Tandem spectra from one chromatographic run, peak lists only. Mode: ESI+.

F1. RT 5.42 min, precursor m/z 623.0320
269.9391 5
289.9443 7
329.9586 5
331.9543 10
333.9480 5
351.9594 8
393.9699 20
413.9762 17
415.9714 15
455.9877 19
457.9843 5
475.9939 25
477.9887 37
478.9915 5
540.0062 100
541.0090 11
558.0175 30
623.0323 84

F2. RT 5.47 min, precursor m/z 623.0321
289.9435 8
331.9537 14
351.9582 9
353.9565 5
373.9633 5
393.9716 23
395.9642 5
413.9773 14
415.9716 12
455.9870 23
457.9835 6
475.9927 23
477.9880 38
478.9877 5
540.0065 100
541.0084 12
558.0167 32
623.0331 90

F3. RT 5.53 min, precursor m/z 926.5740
120.0847 27
185.0767 11
282.1822 52
283.1896 10
289.1532 13
346.2122 29
374.2072 100
375.2047 33
381.2508 57
466.3074 43
471.2650 12
655.3920 20
656.3835 15
754.4471 22
839.5151 11
840.4882 11
922.0148 9
923.0177 14

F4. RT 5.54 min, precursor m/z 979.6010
159.0947 13
282.1801 28
328.1670 36
329.1685 9
385.2241 6
395.2654 28
396.2666 7
413.2174 100
414.2194 27
415.2236 5
480.3195 28
481.3204 9
567.3881 8
694.3907 22
695.3981 9
807.4791 6
892.5302 13
893.5428 6

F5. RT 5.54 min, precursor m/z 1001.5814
265.2665 1
289.1577 1
294.1114 1
343.1944 2
368.1511 1
438.2630 1
453.2942 1
463.2292 1
467.7368 1
589.3665 2
622.0360 1
688.5706 1
861.2297 1
917.5997 1
918.5838 2
945.5655 1
953.5057 1
1001.5851 100

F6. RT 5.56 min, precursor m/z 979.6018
159.0932 20
282.1817 31
283.1852 7
328.1660 45
329.1678 11
385.2194 8
395.2641 39
396.2694 12
413.2168 100
414.2202 28
480.3156 31
481.3226 7
567.3827 10
694.3956 18
695.3946 8
807.4786 10
892.5372 12
893.5414 6

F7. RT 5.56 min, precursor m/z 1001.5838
198.1466 2
210.1186 2
241.1525 2
287.0032 2
369.2129 2
375.2202 2
411.2386 2
470.1810 2
486.2763 2
622.0496 2
709.3090 2
752.4222 2
778.8058 2
781.4445 2
939.0882 2
965.1385 2
997.5924 2
1001.5818 100

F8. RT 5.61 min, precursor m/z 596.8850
212.1655 42
229.1924 13
269.1884 100
271.1493 12
271.1745 14
296.1995 8
299.1743 25
310.2115 8
324.2212 10
328.1583 11
340.2525 18
356.1923 12
368.2574 34
369.2612 20
427.2314 14
453.3111 21
512.2825 15
567.3523 10

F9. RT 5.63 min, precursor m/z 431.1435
105.0744 6
107.0030 3
117.0352 4
133.0706 4
133.1030 5
207.1025 3
209.0394 11
241.0075 55
259.0209 4
268.0757 3
269.0866 6
313.2007 4
334.9579 3
337.1507 100
338.1542 14
363.0765 8
383.1379 3
431.1412 13

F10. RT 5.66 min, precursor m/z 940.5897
120.0829 9
197.1300 14
282.1815 68
289.1552 29
346.2117 13
374.2073 100
375.2103 19
395.2647 31
471.2617 7
480.3183 31
481.3223 9
567.3812 9
570.3257 8
655.3843 38
656.3843 15
768.4691 15
853.5199 18
854.5283 9

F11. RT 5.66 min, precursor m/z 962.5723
217.0435 2
270.1425 2
355.0989 2
355.1995 4
368.2816 2
387.1871 2
396.2773 2
426.2450 2
440.2528 3
453.3020 5
523.2499 2
581.3362 2
589.3746 3
621.4296 2
639.3459 2
673.1774 2
737.4616 2
962.5693 100

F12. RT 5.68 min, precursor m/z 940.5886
197.1302 12
282.1816 55
283.1831 11
289.1538 26
346.2114 12
374.2057 100
375.2108 21
395.2664 31
396.2706 10
480.3159 20
481.3183 10
567.3845 9
570.3282 7
655.3815 31
656.3834 12
768.4724 11
853.5140 12
854.5249 7

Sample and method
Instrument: impact
Study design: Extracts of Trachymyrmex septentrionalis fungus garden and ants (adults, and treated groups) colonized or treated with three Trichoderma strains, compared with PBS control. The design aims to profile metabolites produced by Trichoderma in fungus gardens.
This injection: run type: blank
Dataset: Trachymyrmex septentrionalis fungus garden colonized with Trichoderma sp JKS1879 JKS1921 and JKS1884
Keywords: Fungus garden, Trichoderma
